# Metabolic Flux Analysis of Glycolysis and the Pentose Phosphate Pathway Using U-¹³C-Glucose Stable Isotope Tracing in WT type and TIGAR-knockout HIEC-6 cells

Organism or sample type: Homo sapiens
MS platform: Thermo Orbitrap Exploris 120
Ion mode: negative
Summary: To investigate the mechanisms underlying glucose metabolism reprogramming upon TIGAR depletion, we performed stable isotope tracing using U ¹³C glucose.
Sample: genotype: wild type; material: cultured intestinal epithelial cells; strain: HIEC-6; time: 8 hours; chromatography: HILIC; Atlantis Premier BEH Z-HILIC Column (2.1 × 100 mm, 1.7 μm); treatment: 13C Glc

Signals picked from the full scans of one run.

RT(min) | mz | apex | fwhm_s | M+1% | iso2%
3.91 | 79.9565 | 1.2e6 | 3 | - | -
3.91 | 353.0322 | 1.0e6 | 4 | - | -
3.91 | 99.9258 | 5.4e5 | 7 | - | -
3.91 | 85.5790 | 4.5e5 | 3 | - | -
3.91 | 775.2235 | 3.6e5 | 2 | - | -
3.91 | 1011.3243 | 3.4e5 | 3 | - | -
3.91 | 85.4682 | 2.8e5 | 3 | - | -
3.91 | 320.0979 | 2.7e5 | 5 | - | -
3.91 | 281.0984 | 2.5e5 | 3 | - | -
3.91 | 236.8474 | 2.4e5 | 3 | - | -
3.91 | 328.1344 | 2.2e5 | 2 | - | -
3.91 | 136.0072 | 1.9e5 | 2 | - | -
3.91 | 411.9354 | 1.8e5 | 3 | - | -
3.91 | 173.0568 | 1.7e6 | 2 | 18 | -
3.91 | 79.9573 | 1.1e6 | 3 | - | -
3.91 | 532.1075 | 6.2e5 | 4 | - | -
3.91 | 355.0276 | 5.7e5 | 2 | - | -
3.91 | 411.1555 | 5.6e5 | 2 | - | -
3.91 | 217.8539 | 3.5e5 | 4 | - | -
3.91 | 236.8441 | 3.2e5 | 2 | - | -
3.91 | 595.1036 | 2.5e5 | 3 | - | -
3.91 | 607.1793 | 2.4e5 | 3 | - | -
3.91 | 706.1732 | 2.1e5 | 2 | - | -
3.91 | 127.0513 | 2.0e5 | 3 | - | -
3.91 | 511.2192 | 2.0e5 | 2 | - | -
3.92 | 201.0710 | 1.7e6 | 3 | 24 | 19
3.92 | 569.0876 | 1.3e6 | 4 | - | -
3.92 | 354.0300 | 1.2e6 | 4 | - | -
3.92 | 338.0164 | 1.2e6 | 2 | 24 | -
3.92 | 272.9820 | 6.3e5 | 3 | - | -
3.92 | 237.3381 | 3.5e5 | 2 | - | -
3.92 | 82.9541 | 3.0e5 | 2 | - | -
3.92 | 160.9375 | 2.1e5 | 4 | - | -
3.92 | 114.9201 | 1.9e5 | 2 | - | -
3.92 | 165.0508 | 8.1e5 | 2 | - | -
3.92 | 335.0223 | 5.4e5 | 3 | - | -
3.92 | 757.2526 | 4.9e5 | 4 | 32 | -
3.92 | 735.2714 | 3.9e5 | 3 | - | -
3.92 | 156.9447 | 3.0e5 | 6 | - | -
3.92 | 300.9436 | 3.0e5 | 5 | - | -
3.92 | 330.9892 | 2.3e5 | 4 | - | -
3.92 | 309.0023 | 2.3e5 | 2 | - | -
3.92 | 209.0771 | 1.6e6 | 2 | - | -
3.92 | 447.1759 | 1.2e6 | 2 | - | -
3.92 | 773.2266 | 9.6e5 | 4 | 46 | -
3.92 | 108.0294 | 7.6e5 | 4 | - | -
3.92 | 571.0844 | 6.4e5 | 4 | - | -
3.92 | 774.2039 | 4.1e5 | 2 | 59 | -
3.92 | 595.1489 | 3.3e5 | 5 | - | -
3.92 | 572.0767 | 3.2e5 | 4 | - | -
3.92 | 112.9225 | 3.1e5 | 15 | - | -
3.92 | 531.1098 | 3.0e5 | 3 | - | -
3.92 | 995.3507 | 2.1e5 | 2 | - | -
3.92 | 101.0608 | 2.0e5 | 9 | - | -
3.92 | 75.0088 | 1.7e5 | 3 | - | -
3.93 | 216.8537 | 1.3e6 | 4 | - | -
3.93 | 331.9827 | 1.0e6 | 4 | 12 | -
3.93 | 168.9894 | 7.3e5 | 11 | - | -
3.93 | 73.0295 | 3.1e5 | 4 | - | -
3.93 | 114.9493 | 6.7e5 | 7 | - | -
3.93 | 394.9782 | 2.0e5 | 1 | - | -
3.93 | 364.9645 | 1.8e5 | 2 | - | -
3.93 | 368.9567 | 1.8e5 | 3 | - | -
3.94 | 132.9002 | 5.5e5 | 7 | - | -
3.94 | 500.1712 | 2.5e5 | 4 | - | -
3.94 | 255.2330 | 7.3e5 | 29 | - | -
3.94 | 144.8664 | 6.5e5 | 2 | - | -
3.94 | 130.0874 | 4.2e5 | 7 | - | -
3.94 | 620.2338 | 3.3e5 | 2 | - | -
3.94 | 238.9688 | 3.3e5 | 5 | - | -
3.95 | 190.8592 | 6.6e5 | 2 | - | -
3.95 | 338.0430 | 5.0e5 | 2 | - | -
3.95 | 146.8634 | 4.4e5 | 3 | - | -
3.95 | 192.8563 | 3.5e5 | 3 | - | -
3.95 | 436.0330 | 2.1e5 | 2 | - | -
3.95 | 641.0906 | 2.0e5 | 27 | - | -
3.95 | 239.0597 | 1.7e5 | 19 | - | -
3.95 | 167.8344 | 1.2e6 | 2 | - | -
3.95 | 295.0501 | 1.2e6 | 2 | - | -
3.95 | 217.0030 | 7.6e5 | 26 | - | -
3.95 | 170.8332 | 6.6e5 | 4 | - | -
3.95 | 160.9355 | 5.9e5 | 5 | - | -
3.95 | 297.0470 | 4.0e5 | 2 | - | -
3.95 | 190.9860 | 3.5e5 | 6 | 9 | 50
3.95 | 134.0472 | 2.2e5 | 9 | - | -
3.96 | 168.8362 | 4.5e5 | 4 | - | -
3.96 | 172.8301 | 3.5e5 | 3 | - | -
3.96 | 114.9341 | 2.7e5 | 5 | - | -
3.96 | 313.0213 | 1.9e5 | 2 | - | -
3.96 | 238.9128 | 1.7e5 | 3 | - | -
3.96 | 162.8425 | 1.8e5 | 3 | - | -
3.96 | 135.8948 | 1.7e6 | 8 | - | -
3.96 | 187.8848 | 2.7e5 | 3 | - | -
3.96 | 164.8396 | 1.8e5 | 2 | - | -
3.96 | 174.8292 | 1.7e5 | 2 | - | -
3.97 | 255.0648 | 5.0e5 | 2 | - | -
3.98 | 201.0255 | 6.7e5 | 18 | - | -
3.98 | 168.9897 | 5.5e5 | 2 | - | -
3.98 | 137.8919 | 5.0e5 | 4 | - | -
3.98 | 192.9114 | 2.3e5 | 3 | - | -
3.98 | 304.9790 | 1.7e5 | 4 | - | -
3.98 | 191.9838 | 7.9e5 | 9 | - | -
3.98 | 132.9002 | 6.6e5 | 2 | - | -
3.98 | 92.9280 | 3.3e5 | 3 | - | -
3.98 | 118.9695 | 2.1e5 | 2 | - | -
3.98 | 189.8818 | 1.8e5 | 2 | - | -
3.99 | 128.0354 | 1.0e6 | 2 | - | -
3.99 | 130.0874 | 3.0e5 | 2 | - | -
3.99 | 213.9263 | 2.0e5 | 4 | - | -
3.99 | 94.9251 | 2.3e5 | 3 | - | -
4.00 | 117.9287 | 1.0e6 | 4 | 8 | -
4.00 | 195.9058 | 7.8e5 | 3 | - | -
4.00 | 114.9341 | 4.1e5 | 2 | - | -
4.00 | 236.9529 | 4.0e5 | 3 | - | -
4.00 | 118.9269 | 2.9e5 | 6 | - | -
4.00 | 142.9249 | 2.2e5 | 5 | - | -
4.00 | 272.8831 | 1.8e5 | 1 | - | -
4.00 | 85.0043 | 4.0e5 | 9 | - | -
4.00 | 83.0251 | 1.8e5 | 4 | - | -
4.01 | 119.0170 | 3.8e5 | 1 | - | -
4.01 | 457.9382 | 1.8e5 | 1 | - | -
4.01 | 317.9767 | 1.7e6 | 3 | 10 | -
4.01 | 563.9861 | 1.6e6 | 3 | - | -
4.01 | 731.0124 | 1.4e6 | 1 | - | -
4.01 | 567.0062 | 1.3e6 | 1 | - | -
4.01 | 645.9894 | 1.1e6 | 5 | - | -
4.01 | 562.9879 | 9.2e5 | 3 | - | -
4.01 | 509.0217 | 8.9e5 | 2 | - | -
4.01 | 398.9819 | 8.8e5 | 2 | - | -
4.01 | 485.0032 | 8.3e5 | 1 | - | -
4.01 | 143.9914 | 3.8e5 | 1 | - | -
4.01 | 446.9816 | 1.1e6 | 8 | - | -
4.01 | 932.0256 | 7.3e5 | 1 | - | -
4.02 | 364.9787 | 1.7e6 | 5 | - | -
4.02 | 701.0226 | 1.5e6 | 5 | - | -
4.02 | 528.9846 | 1.4e6 | 4 | - | -
4.02 | 644.9914 | 9.3e5 | 1 | - | -
4.02 | 990.0253 | 6.6e5 | 2 | - | -
4.02 | 854.9999 | 1.6e6 | 3 | - | -
4.02 | 127.0013 | 1.3e6 | 2 | - | -
4.02 | 106.7838 | 1.2e6 | 1 | - | -
4.02 | 727.9921 | 9.9e5 | 2 | - | -
4.02 | 209.0044 | 8.4e5 | 1 | - | -
4.03 | 774.9943 | 9.6e5 | 2 | - | -
4.03 | 200.9726 | 8.2e5 | 2 | - | -
4.03 | 308.0308 | 8.1e5 | 10 | - | -
4.03 | 96.7569 | 6.8e5 | 1 | - | -
4.03 | 822.0064 | 6.1e5 | 3 | - | -
4.03 | 114.9493 | 5.9e5 | 2 | - | -
4.03 | 726.9945 | 5.5e5 | 2 | - | -
4.03 | 373.0104 | 1.7e6 | 7 | - | -
4.03 | 619.0195 | 1.4e6 | 6 | - | -
4.03 | 774.0003 | 7.2e5 | 2 | - | -
4.03 | 97.7837 | 6.5e5 | 3 | - | -
4.03 | 178.7610 | 5.1e5 | 4 | - | -
4.04 | 921.0488 | 1.4e6 | 2 | - | -
4.04 | 455.0137 | 1.0e6 | 4 | - | -
4.04 | 1019.0058 | 9.1e5 | 2 | - | -
4.04 | 88.6722 | 8.9e5 | 11 | - | -
4.04 | 964.0560 | 6.6e5 | 2 | - | -
4.04 | 882.0523 | 6.4e5 | 2 | - | -
4.04 | 982.3031 | 6.0e5 | 2 | - | -
4.04 | 269.8598 | 5.2e5 | 2 | - | -
4.04 | 76.2561 | 7.4e5 | 6 | - | -
4.05 | 537.0168 | 1.6e6 | 3 | - | -
4.05 | 879.5460 | 1.3e6 | 3 | - | -
4.05 | 142.0185 | 9.4e5 | 5 | - | -
4.05 | 306.0207 | 8.8e5 | 4 | - | -
4.05 | 137.7589 | 7.1e5 | 3 | - | -
4.05 | 117.2578 | 5.6e5 | 3 | - | -
4.06 | 291.0074 | 1.5e6 | 7 | - | -
4.06 | 567.0065 | 8.1e5 | 2 | - | -
4.06 | 96.7570 | 7.0e5 | 2 | - | -
4.06 | 973.0280 | 1.8e6 | 2 | - | -
4.06 | 862.0340 | 1.7e6 | 2 | - | -
4.06 | 469.0507 | 1.7e6 | 4 | - | -
4.06 | 126.0032 | 8.0e5 | 2 | - | -
4.06 | 158.2599 | 6.5e5 | 3 | - | -
4.06 | 252.0466 | 1.4e6 | 2 | - | -
4.07 | 715.0790 | 1.7e6 | 6 | - | -
4.07 | 908.0711 | 1.2e6 | 2 | - | -
4.07 | 982.2701 | 6.0e5 | 3 | - | -
4.07 | 1043.5523 | 8.7e5 | 1 | - | -
4.07 | 783.0262 | 6.3e5 | 2 | - | -
4.08 | 1014.5304 | 1.6e6 | 2 | - | -
4.09 | 117.2580 | 5.9e5 | 3 | - | -
4.10 | 96.7570 | 7.3e5 | 3 | - | -
4.10 | 836.8368 | 5.9e5 | 2 | - | -
4.10 | 472.0370 | 1.2e6 | 4 | - | -
4.10 | 891.0252 | 1.3e6 | 6 | - | -
4.10 | 973.5293 | 1.1e6 | 5 | - | -
4.11 | 715.0789 | 1.4e6 | 5 | - | -
4.11 | 124.0016 | 6.7e5 | 4 | - | -
4.11 | 387.0044 | 8.8e5 | 3 | - | -
4.12 | 938.0809 | 1.4e6 | 3 | - | -
4.12 | 904.0088 | 9.6e5 | 12 | - | -
4.12 | 76.2561 | 7.4e5 | 3 | - | -
4.12 | 106.7838 | 1.2e6 | 2 | - | -
4.12 | 1020.0841 | 6.8e5 | 3 | - | -
4.12 | 607.1782 | 6.3e5 | 7 | - | -
4.13 | 740.0028 | 1.3e6 | 7 | - | -
4.13 | 397.9980 | 5.8e5 | 2 | - | -
4.13 | 178.7611 | 4.5e5 | 4 | - | -
4.15 | 551.0598 | 1.7e6 | 4 | - | -
4.15 | 305.0073 | 9.3e5 | 4 | - | -
4.15 | 480.0008 | 8.8e5 | 4 | - | -
4.15 | 1043.5519 | 1.2e6 | 5 | - | -
4.15 | 305.0141 | 1.5e6 | 6 | - | -
4.15 | 106.7838 | 9.8e5 | 4 | - | -
4.15 | 857.0813 | 4.8e5 | 3 | - | -
4.16 | 932.5281 | 8.8e5 | 4 | - | -
4.16 | 691.9967 | 4.5e5 | 2 | - | -
4.16 | 137.7590 | 5.4e5 | 4 | - | -
4.17 | 305.0380 | 7.3e5 | 4 | - | -
4.17 | 269.8585 | 3.3e5 | 2 | - | -
4.18 | 552.0502 | 4.7e5 | 2 | - | -
4.18 | 879.5458 | 5.9e5 | 4 | - | -
4.18 | 158.2599 | 4.9e5 | 2 | - | -
4.19 | 854.9995 | 4.1e5 | 5 | - | -
4.19 | 141.0276 | 4.1e5 | 3 | - | -
4.19 | 1015.0319 | 6.1e5 | 3 | - | -
4.19 | 209.0043 | 4.1e5 | 6 | - | -
4.19 | 822.0060 | 1.0e6 | 13 | - | -
4.19 | 114.9493 | 7.6e5 | 3 | - | -
4.19 | 159.9392 | 5.8e5 | 6 | - | -
4.19 | 882.0524 | 5.0e5 | 4 | - | -
4.19 | 607.1716 | 3.5e5 | 5 | - | -
4.19 | 82.0035 | 3.2e5 | 2 | - | -
4.20 | 891.5272 | 5.1e5 | 3 | - | -
4.20 | 99.0063 | 4.8e5 | 9 | - | -
4.20 | 932.0260 | 1.6e6 | 1 | - | -
4.20 | 509.0216 | 1.3e6 | 14 | - | -
4.20 | 551.0041 | 1.0e6 | 4 | - | -
4.20 | 482.9868 | 1.0e6 | 6 | - | -
4.20 | 427.0186 | 9.2e5 | 9 | - | -
4.20 | 127.0013 | 8.7e5 | 9 | - | -
4.21 | 727.9921 | 8.4e5 | 8 | - | -
4.21 | 731.0124 | 7.4e5 | 18 | - | -
4.21 | 140.9987 | 3.9e5 | 5 | - | -
4.21 | 218.9583 | 3.3e5 | 17 | - | -
4.21 | 986.0119 | 1.1e6 | 11 | - | -
4.21 | 575.9970 | 2.9e5 | 7 | - | -
4.22 | 305.0346 | 1.4e6 | 2 | - | -
4.22 | 387.0427 | 1.2e6 | 2 | - | -
4.22 | 492.9903 | 1.0e6 | 15 | - | -
4.22 | 141.0235 | 9.1e5 | 4 | - | -
4.22 | 850.0232 | 6.3e5 | 4 | - | -
4.22 | 780.0013 | 5.6e5 | 4 | - | -
4.22 | 120.0316 | 3.7e5 | 2 | - | -
4.22 | 398.9819 | 1.0e6 | 15 | - | -
4.22 | 567.0063 | 1.0e6 | 13 | - | -
4.22 | 1026.0095 | 7.6e5 | 7 | - | -
4.22 | 821.5041 | 6.1e5 | 2 | - | -
4.22 | 305.0402 | 3.4e5 | 4 | - | -
4.23 | 944.0067 | 9.2e5 | 5 | - | -
4.23 | 1043.5518 | 7.8e5 | 4 | - | -
4.23 | 741.0041 | 3.0e5 | 3 | - | -
4.23 | 482.9794 | 5.1e5 | 3 | - | -
4.23 | 141.0267 | 2.4e5 | 3 | - | -
4.24 | 88.5607 | 1.1e6 | 2 | - | -
4.24 | 649.0092 | 9.9e5 | 12 | - | -
4.24 | 657.9999 | 8.4e5 | 4 | - | -
4.24 | 447.0348 | 5.6e5 | 7 | - | -
4.24 | 808.9974 | 2.9e5 | 5 | - | -
4.24 | 108.0125 | 2.4e5 | 1 | - | -
4.24 | 574.9935 | 1.7e6 | 13 | - | -
4.24 | 862.0039 | 7.2e5 | 7 | - | -
4.24 | 271.0701 | 6.2e5 | 2 | - | -
4.24 | 328.9844 | 4.1e5 | 4 | - | -
4.25 | 410.9872 | 1.0e6 | 14 | - | -
4.25 | 562.9879 | 8.6e5 | 11 | - | -
4.25 | 74.0247 | 8.1e5 | 3 | - | -
4.25 | 316.9788 | 7.7e5 | 18 | - | -
4.25 | 591.0244 | 6.2e5 | 8 | - | -
4.25 | 903.5073 | 5.3e5 | 2 | - | -
4.25 | 873.9847 | 5.0e5 | 7 | - | -
4.25 | 728.9923 | 2.7e5 | 4 | - | -
4.25 | 200.9726 | 2.3e5 | 4 | - | -
4.25 | 91.2231 | 1.7e5 | 5 | - | -
4.25 | 317.9767 | 1.8e6 | 16 | - | -
4.25 | 345.0154 | 8.2e5 | 15 | - | -
4.25 | 263.0125 | 5.0e5 | 5 | - | -
4.25 | 483.9874 | 3.4e5 | 3 | - | -
4.25 | 1037.9907 | 2.8e5 | 5 | - | -
4.25 | 82.0035 | 2.4e5 | 4 | - | -
4.25 | 692.9911 | 2.4e5 | 4 | - | -
4.25 | 809.0218 | 2.1e5 | 3 | - | -
4.26 | 168.9894 | 7.3e5 | 15 | - | -
4.26 | 726.9941 | 4.6e5 | 5 | - | -
4.26 | 400.9771 | 3.7e5 | 7 | - | -
4.26 | 365.0316 | 2.2e5 | 5 | - | -
4.26 | 563.9858 | 1.5e6 | 10 | 22 | -
4.26 | 645.9888 | 1.0e6 | 8 | - | -
4.26 | 1026.5104 | 5.9e5 | 2 | - | -
4.26 | 945.0097 | 2.3e5 | 2 | - | -
4.26 | 915.9601 | 1.9e5 | 11 | - | -
4.27 | 116.9725 | 1.0e6 | 9 | - | -
4.27 | 955.9874 | 5.1e5 | 7 | - | -
4.27 | 485.0032 | 5.0e5 | 8 | - | -
4.27 | 223.0129 | 3.8e5 | 4 | - | -
4.27 | 318.9799 | 3.3e5 | 3 | - | -
4.27 | 891.9983 | 3.2e5 | 1 | - | -
4.27 | 318.9744 | 2.7e5 | 12 | - | -
4.27 | 387.0432 | 6.1e5 | 5 | - | -
4.27 | 120.0316 | 2.7e5 | 58 | - | -
4.27 | 480.0008 | 2.0e5 | 5 | - | -
4.28 | 551.0602 | 3.5e5 | 1 | - | -
4.28 | 809.9958 | 3.3e5 | 7 | - | -
4.28 | 792.4833 | 2.3e5 | 7 | - | -
4.28 | 76.2561 | 1.9e5 | 1 | - | -
4.28 | 791.9817 | 7.4e5 | 3 | - | -
4.28 | 644.9910 | 6.4e5 | 8 | - | -
4.28 | 646.9886 | 2.8e5 | 6 | - | -
4.28 | 915.4877 | 2.8e5 | 3 | - | -
4.28 | 823.0079 | 2.3e5 | 4 | - | -
4.29 | 141.0134 | 1.0e6 | 4 | - | -
4.29 | 996.9897 | 3.5e5 | 4 | - | -
4.29 | 832.9590 | 2.4e5 | 5 | - | -
4.29 | 211.0758 | 1.7e5 | 3 | - | -
4.29 | 527.9909 | 1.7e5 | 3 | - | -
4.29 | 775.0790 | 1.9e5 | 5 | - | -
4.29 | 1008.9692 | 6.3e5 | 7 | - | -
4.29 | 505.1149 | 3.9e5 | 2 | - | -
4.29 | 967.9683 | 2.4e5 | 4 | - | -
4.30 | 423.1120 | 1.6e6 | 3 | 15 | -
4.30 | 926.9670 | 4.5e5 | 9 | - | -
4.30 | 483.1329 | 2.9e5 | 2 | - | -
4.30 | 997.4900 | 2.7e5 | 5 | - | -
4.30 | 235.9791 | 2.5e5 | 12 | - | -
4.30 | 778.9922 | 2.3e5 | 10 | - | -
4.30 | 977.0211 | 1.8e5 | 5 | - | -
4.30 | 610.9878 | 1.8e5 | 5 | - | -
4.30 | 750.9801 | 3.8e5 | 6 | 66 | -
4.30 | 387.0133 | 3.7e5 | 3 | - | -
4.30 | 130.0874 | 3.0e5 | 13 | - | -
4.30 | 885.9650 | 2.6e5 | 3 | 58 | -
4.30 | 927.4686 | 2.1e5 | 4 | 90 | -
4.31 | 141.0140 | 9.7e5 | 3 | - | -
4.31 | 914.9862 | 5.2e5 | 3 | - | -
4.31 | 305.0128 | 3.9e5 | 4 | - | -
4.31 | 709.9784 | 3.2e5 | 2 | - | -
4.31 | 510.0252 | 2.6e5 | 4 | - | -
4.31 | 865.0282 | 1.7e5 | 4 | - | -
4.31 | 844.9640 | 3.8e5 | 10 | 28 | -
4.31 | 874.4858 | 2.6e5 | 5 | 70 | -
4.31 | 938.9481 | 1.8e5 | 4 | - | -
4.32 | 832.9831 | 6.0e5 | 6 | 50 | -
4.32 | 895.0182 | 3.2e5 | 8 | - | -
4.32 | 984.0692 | 2.6e5 | 5 | - | -
4.32 | 968.4698 | 2.3e5 | 3 | - | -
4.32 | 820.0633 | 6.6e5 | 5 | - | -
4.32 | 223.0277 | 5.1e5 | 3 | - | -
4.32 | 732.0160 | 1.9e5 | 5 | - | -
4.33 | 813.0153 | 5.2e5 | 4 | 28 | -
4.33 | 902.0664 | 4.3e5 | 4 | 36 | -
4.33 | 762.9608 | 2.6e5 | 10 | - | -
4.33 | 650.0128 | 2.1e5 | 5 | - | -
4.33 | 1020.9511 | 2.0e5 | 2 | - | -
4.33 | 783.0256 | 2.4e5 | 6 | - | -
4.33 | 669.9505 | 1.8e5 | 9 | - | -
4.33 | 738.0602 | 9.4e5 | 5 | 29 | -
4.33 | 803.9625 | 2.6e5 | 3 | - | -
4.33 | 554.0068 | 1.7e5 | 6 | - | -
4.34 | 493.0545 | 2.3e5 | 5 | - | -
4.34 | 821.0663 | 2.1e5 | 4 | - | -
4.34 | 390.0006 | 2.0e5 | 5 | - | -
4.34 | 656.0571 | 1.1e6 | 6 | 26 | -
4.34 | 238.9688 | 3.3e5 | 14 | - | -
4.34 | 116.0717 | 1.9e5 | 6 | - | -
4.35 | 574.0540 | 1.2e6 | 6 | - | -
4.35 | 236.9769 | 4.8e5 | 17 | - | -
4.35 | 217.0030 | 4.6e5 | 9 | - | -
4.35 | 410.0479 | 1.1e6 | 6 | 19 | -
4.36 | 492.0510 | 1.4e6 | 6 | - | -
4.36 | 223.0278 | 6.3e5 | 3 | - | -
4.36 | 74.0247 | 4.6e5 | 5 | - | -
4.36 | 195.0614 | 1.8e5 | 2 | - | -
4.36 | 158.9391 | 1.4e6 | 1 | - | -
4.37 | 328.0450 | 5.7e5 | 6 | 15 | -
4.37 | 351.0666 | 3.9e5 | 4 | - | -
4.37 | 143.9914 | 4.8e5 | 8 | - | -
4.37 | 575.0575 | 2.0e5 | 5 | - | -
4.37 | 696.9890 | 2.0e5 | 9 | 36 | -
4.38 | 200.0540 | 1.4e6 | 4 | - | -
4.38 | 119.0170 | 1.0e6 | 2 | - | -
4.38 | 100.0404 | 4.5e5 | 5 | - | -
4.38 | 101.0608 | 2.1e5 | 9 | - | -
4.39 | 305.0789 | 5.4e5 | 5 | 13 | -
4.39 | 249.0163 | 7.1e5 | 4 | 7 | -
4.40 | 208.1190 | 3.0e5 | 4 | - | -
4.40 | 668.9523 | 1.9e5 | 10 | - | -
4.40 | 335.1477 | 2.2e5 | 6 | - | -
4.41 | 119.0170 | 1.1e6 | 3 | - | -
4.41 | 221.0307 | 7.5e5 | 4 | 8 | -
4.41 | 191.9838 | 7.1e5 | 15 | - | -
4.41 | 190.9860 | 2.2e5 | 12 | - | -
4.41 | 236.9713 | 1.6e6 | 13 | - | -
4.41 | 290.0882 | 4.2e5 | 3 | 13 | -
4.41 | 751.9537 | 2.1e5 | 10 | - | -
4.41 | 166.9837 | 1.9e5 | 4 | - | -
